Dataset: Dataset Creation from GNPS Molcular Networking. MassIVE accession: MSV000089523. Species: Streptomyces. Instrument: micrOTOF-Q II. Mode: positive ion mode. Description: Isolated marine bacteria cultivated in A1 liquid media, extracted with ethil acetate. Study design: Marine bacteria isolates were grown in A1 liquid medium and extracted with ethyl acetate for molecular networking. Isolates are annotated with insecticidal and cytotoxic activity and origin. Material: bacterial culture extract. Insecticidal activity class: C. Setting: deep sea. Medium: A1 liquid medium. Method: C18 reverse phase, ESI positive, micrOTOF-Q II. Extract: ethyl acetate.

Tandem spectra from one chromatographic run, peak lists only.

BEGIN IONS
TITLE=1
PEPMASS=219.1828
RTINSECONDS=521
91.0499 49
92.0591 9
93.0646 27
95.0767 26
97.0648 9
101.0041 7
103.0519 25
104.0560 17
105.0670 100
106.0710 17
107.0799 52
108.0879 16
109.1015 40
115.0518 34
117.0724 20
118.0590 14
119.0254 11
119.0851 22
120.0825 18
121.1008 33
123.0754 16
128.0459 14
129.0648 9
130.0656 13
137.1003 9
150.0706 9
157.0765 8
158.1096 7
END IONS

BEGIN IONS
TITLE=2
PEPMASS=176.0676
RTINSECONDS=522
89.0347 2
91.0516 4
102.0432 11
103.0520 57
104.0512 7
114.0374 1
114.0841 1
117.0566 9
118.0643 33
119.0680 4
128.0507 4
129.0508 4
130.0647 100
131.0654 12
144.0142 1
148.0778 1
END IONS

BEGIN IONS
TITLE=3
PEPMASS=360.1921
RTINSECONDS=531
98.0516 3
99.0507 5
104.0466 4
105.0638 7
107.0486 83
108.0499 9
112.0750 5
120.0440 4
125.0677 32
126.0686 3
271.0956 5
283.0799 3
287.0515 4
301.1100 3
309.9883 3
310.9992 3
313.1254 5
314.1039 4
324.1884 3
327.1032 4
341.1440 6
342.1725 33
343.1821 10
344.0659 7
344.2164 3
345.1347 6
358.1275 22
360.1885 100
END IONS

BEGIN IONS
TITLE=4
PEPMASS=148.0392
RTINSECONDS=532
91.0375 40
95.0639 43
104.9787 27
115.0235 100
120.0451 46
END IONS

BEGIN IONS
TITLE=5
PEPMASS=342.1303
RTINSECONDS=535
94.0511 1
103.0506 2
105.0595 2
107.0744 1
109.0650 1
121.0461 1
125.0481 2
130.0601 2
132.0383 2
144.0799 1
268.0980 1
269.1069 1
271.1161 1
282.1005 1
283.1553 1
293.1035 1
296.1282 1
303.1363 1
305.0818 1
311.1365 1
322.1076 1
323.1479 2
324.1137 12
325.1125 6
326.1229 3
327.1497 1
340.1567 5
342.1311 100
END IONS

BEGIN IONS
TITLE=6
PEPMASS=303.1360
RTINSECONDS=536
91.0454 17
94.0589 8
103.0507 40
104.0488 8
105.0631 19
107.0840 7
108.0606 9
115.0517 28
118.0670 10
120.0776 100
121.0799 8
130.0647 19
132.0410 20
157.0761 8
256.0940 7
257.1289 9
259.1508 8
261.1200 66
262.1292 15
270.0922 9
283.1277 9
284.1317 61
285.1458 23
286.0537 8
286.1423 12
287.1237 21
301.1606 19
303.1328 35
END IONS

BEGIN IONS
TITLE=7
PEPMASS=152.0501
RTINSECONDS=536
94.0606 28
97.0700 41
106.0697 23
108.0751 9
109.0753 100
110.0726 19
111.0510 17
122.0790 20
125.0255 21
138.0840 27
END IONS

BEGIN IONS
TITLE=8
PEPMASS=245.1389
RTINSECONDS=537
91.0510 4
93.0646 2
97.0440 3
98.0557 36
99.0614 2
102.0456 2
103.0521 59
104.0566 5
105.0685 3
112.0260 4
119.0720 1
120.0798 100
121.0834 10
125.0694 5
131.0501 2
137.0712 4
153.0666 4
154.0745 9
END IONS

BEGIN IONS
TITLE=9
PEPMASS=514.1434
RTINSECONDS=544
117.0738 9
118.0344 12
289.1393 10
307.1148 100
308.1127 14
309.1095 14
326.1078 8
332.0683 11
333.1205 8
349.0369 11
352.1096 8
357.0650 8
361.0423 27
366.0874 10
377.1406 11
379.0421 69
379.1547 10
380.0405 9
381.0498 12
420.0720 14
475.1490 10
477.1437 11
493.1563 19
494.1913 10
495.1681 13
499.1503 10
511.2486 9
512.1891 33
END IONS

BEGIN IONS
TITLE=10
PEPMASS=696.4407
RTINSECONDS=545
106.9947 15
133.0803 6
147.0583 5
307.1145 25
308.1256 7
309.1829 9
325.1166 7
326.1372 6
347.1040 9
353.2129 10
369.1568 6
370.1734 11
371.1559 10
372.1754 12
373.1353 12
374.2049 8
375.1371 14
376.1353 39
397.2414 6
441.2708 5
485.2802 5
570.0905 5
635.3756 5
679.4095 93
680.4095 31
681.4182 7
694.2363 7
696.4376 100
END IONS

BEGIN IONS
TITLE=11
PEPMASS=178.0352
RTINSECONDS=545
92.0500 33
97.0604 11
101.9953 50
103.0528 94
104.0931 11
106.9900 64
107.0463 55
108.0137 20
110.1123 34
115.0463 35
117.0381 48
120.0426 78
120.9622 9
130.0584 100
145.0765 32
END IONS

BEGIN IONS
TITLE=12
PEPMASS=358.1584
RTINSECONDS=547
97.0138 3
103.0548 1
105.0707 2
110.0588 2
111.0332 1
120.0506 1
121.0676 1
122.0413 2
132.0589 1
136.1020 1
276.1263 1
285.1037 1
290.1297 2
299.1049 1
311.1233 1
313.1313 1
314.1026 1
315.1099 2
322.0068 2
324.1490 2
326.1307 1
338.1850 2
339.1157 2
340.1510 7
341.0373 2
342.2026 1
356.1815 3
358.1580 100
END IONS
